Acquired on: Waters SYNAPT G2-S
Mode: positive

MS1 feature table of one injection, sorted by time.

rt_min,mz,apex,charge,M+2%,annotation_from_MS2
6.94,369.151,2.2e4,-,-,
6.94,453.172,1.3e4,-,-,
6.94,265.178,1.1e4,-,-,
6.94,300.159,9.9e3,1,-,
6.94,189.164,8.8e3,-,-,
6.94,349.198,8.2e3,-,-,
6.94,457.180,8.1e3,-,-,
6.94,321.167,7.6e3,-,-,
6.94,229.125,7.3e3,-,-,
6.94,323.183,7.0e3,-,-,
6.94,207.174,6.1e3,-,-,
6.94,161.133,4.8e3,-,-,
6.94,465.208,4.5e3,-,-,
6.94,393.224,4.4e3,1,-,
6.94,339.268,3.9e3,-,-,
6.94,463.192,3.9e3,-,-,
6.94,354.134,3.8e3,-,-,
7.02,209.118,6.2e5,-,-,
7.02,507.057,1.7e5,-,-,
7.02,509.055,1.1e5,-,-,
7.02,414.299,5.2e4,-,-,C26H40NO3+
7.02,251.128,5.1e4,-,-,
7.02,145.065,2.7e4,-,-,
7.02,291.034,2.5e4,1,67,
7.02,273.023,2.4e4,-,-,
7.02,275.020,1.6e4,-,-,
7.02,430.315,1.2e4,-,-,
7.02,117.070,1.1e4,-,-,
7.02,261.110,1.1e4,-,-,
7.02,377.229,9.6e3,-,-,
7.02,523.031,8.7e3,-,-,
7.02,365.193,8.4e3,-,-,
7.02,367.208,6.3e3,-,-,
7.02,428.301,6.3e3,-,-,
7.02,409.220,6.2e3,-,-,
7.02,227.069,5.5e3,-,-,
7.02,314.174,4.2e3,-,-,
7.02,179.143,3.7e3,-,-,
7.08,328.248,7.1e5,1,-,
7.08,340.248,4.1e4,-,-,
7.08,255.211,1.6e4,-,-,
7.08,455.224,1.1e4,-,-,
7.08,393.151,6.3e3,-,-,
7.08,168.081,3.5e3,-,-,
7.16,275.039,1.3e5,1,63,
7.16,158.977,8.7e4,-,-,
7.16,160.974,5.5e4,-,-,
7.16,129.070,1.6e4,-,-,
7.16,261.006,8.6e3,-,-,
7.16,487.250,7.0e3,-,-,
7.16,325.162,5.9e3,-,-,
7.16,344.189,4.3e3,-,-,
7.16,395.168,4.1e3,-,-,
7.22,384.274,3.3e4,-,-,
7.22,483.252,5.2e3,-,-,
7.22,163.148,4.7e3,-,-,
7.28,505.042,3.6e5,1,66,
7.28,212.039,3.2e5,1,28,
7.28,247.008,3.1e5,-,-,
7.28,249.005,2.0e5,-,-,
7.28,261.023,1.7e5,-,-,
7.28,263.020,1.0e5,-,-,
7.28,289.018,6.8e4,-,-,
7.28,307.028,4.4e4,-,-,
7.28,291.015,4.2e4,-,-,
7.28,309.026,2.8e4,-,-,
7.28,355.263,2.4e4,-,-,
7.28,176.062,1.7e4,-,-,
7.28,443.224,1.7e4,-,-,
7.28,189.070,1.7e4,-,-,
7.28,366.264,6.8e3,-,-,
7.28,382.258,6.4e3,-,-,
7.28,527.023,5.8e3,-,-,
7.28,165.070,5.7e3,-,-,
7.36,513.266,6.3e4,1,-,
7.36,342.264,4.3e4,-,-,
7.36,279.232,1.9e4,-,-,
7.36,437.252,9.9e3,-,-,
7.36,485.267,5.8e3,-,-,
7.36,337.235,5.8e3,-,-,
7.36,455.263,5.7e3,-,-,
7.36,419.242,3.7e3,-,-,
7.42,469.240,5.8e3,-,-,
7.42,495.256,5.0e3,1,-,
7.42,271.188,3.6e3,-,-,
7.50,275.039,2.3e5,1,61,
7.50,158.977,1.2e5,-,-,
7.50,288.290,8.6e4,-,-,
7.50,160.974,7.5e4,1,14,
7.50,279.033,1.8e4,-,-,
7.50,129.070,1.4e4,-,-,
7.50,419.203,1.1e4,-,-,
7.50,128.062,9.3e3,-,-,
7.50,416.316,8.9e3,-,-,
7.50,203.180,7.1e3,-,-,
7.50,519.255,5.6e3,-,-,
7.50,123.000,5.1e3,-,-,
7.50,168.081,4.0e3,-,-,
7.56,368.279,2.0e4,-,-,
7.64,515.281,2.1e4,-,-,
7.64,287.200,4.7e3,-,-,
7.64,471.256,3.5e3,-,-,
7.70,251.128,7.5e3,-,-,
7.76,398.240,2.1e4,-,-,
7.76,376.259,5.0e3,1,-,
7.97,316.321,1.6e4,-,-,
7.97,268.263,9.9e3,-,-,
8.03,258.279,1.2e4,-,-,
8.03,139.988,5.8e3,-,-,
8.03,100.957,3.3e3,-,-,
8.11,282.279,4.0e3,-,-,
8.22,359.240,4.7e4,1,-,
8.22,375.214,4.0e3,-,-,
8.30,241.178,7.4e3,-,-,
8.30,332.331,5.0e3,-,-,
8.69,365.136,2.5e4,1,-,
8.77,335.125,1.6e5,-,-,
8.77,351.099,6.7e4,-,-,
8.77,313.234,8.9e3,-,-,
8.77,269.209,4.0e3,-,-,
8.77,149.024,4.0e3,-,-,
8.77,334.120,3.4e3,-,-,
8.90,301.141,1.3e4,-,-,
8.90,290.050,5.4e3,1,62,
8.90,275.039,4.6e3,1,61,
8.90,158.977,3.3e3,-,-,
9.10,283.224,1.3e4,-,-,
9.10,327.250,7.7e3,-,-,
9.10,228.233,3.8e3,-,-,
9.16,375.250,1.5e4,-,-,
9.16,419.276,1.3e4,-,-,
9.16,463.302,1.1e4,1,-,
9.16,331.224,1.0e4,-,-,
9.16,507.328,6.8e3,-,-,
9.24,350.266,1.2e4,-,-,
9.24,309.203,1.1e4,-,-,
9.24,282.279,3.9e3,-,-,
9.24,366.240,3.6e3,-,-,
9.37,561.396,3.0e4,-,-,
9.37,517.370,2.9e4,-,-,
9.37,297.240,1.5e4,-,-,
9.37,473.344,8.5e3,-,-,
9.43,341.266,2.4e4,1,-,
9.43,385.292,1.6e4,1,-,
9.43,429.318,8.5e3,-,-,
9.57,311.256,5.8e4,1,-,
9.57,327.229,5.1e3,-,-,
9.63,355.282,2.3e4,1,-,
9.63,256.263,1.6e4,-,-,
9.63,337.234,1.2e4,-,-,
9.63,170.097,7.9e3,1,-,
9.71,282.279,9.6e3,-,-,
9.71,399.308,5.0e3,-,-,
9.77,282.222,1.4e4,1,-,
9.91,325.271,1.2e4,-,-,
9.99,369.297,3.4e4,1,-,
9.99,413.323,2.1e4,-,-,
9.99,457.349,1.3e4,-,-,
9.99,385.271,6.1e3,-,-,
10.24,229.141,4.1e3,1,-,
10.45,217.105,4.4e3,-,-,
10.45,173.079,3.8e3,-,-,
10.45,339.286,3.3e3,-,-,
10.57,393.297,9.9e3,-,-,
10.57,413.266,8.0e3,1,-,
10.57,429.240,5.9e3,1,13,
10.78,610.183,1.0e4,-,-,
10.78,631.112,6.9e3,1,35,
10.78,611.183,6.7e3,1,27,
10.98,457.270,3.6e3,1,-,
12.70,557.094,2.1e4,1,40,
12.70,537.165,4.1e3,-,-,
13.16,124.087,2.3e4,1,-,
13.16,247.166,3.6e3,1,-,
13.24,103.956,7.9e3,-,-,
13.24,102.128,6.2e3,-,-,
13.24,144.983,4.6e3,-,-,
13.24,105.954,3.9e3,-,-,
13.30,274.873,4.9e3,-,-,
13.30,478.834,3.4e3,-,-,
13.36,230.140,1.3e4,-,-,
13.36,194.118,5.3e3,-,-,
13.36,165.114,4.5e3,-,-,
13.36,125.083,3.9e3,-,-,
13.50,184.885,5.5e3,-,-,
13.64,113.964,2.1e4,1,-,
13.64,141.959,6.7e3,-,-,
13.77,137.988,2.0e4,1,-,
13.77,126.972,4.9e3,-,-,
13.77,158.962,3.5e3,-,-,
13.77,142.967,3.5e3,1,-,
13.83,190.933,7.1e3,-,-,
13.83,130.967,3.6e3,-,-,
13.96,112.956,3.8e3,-,-,
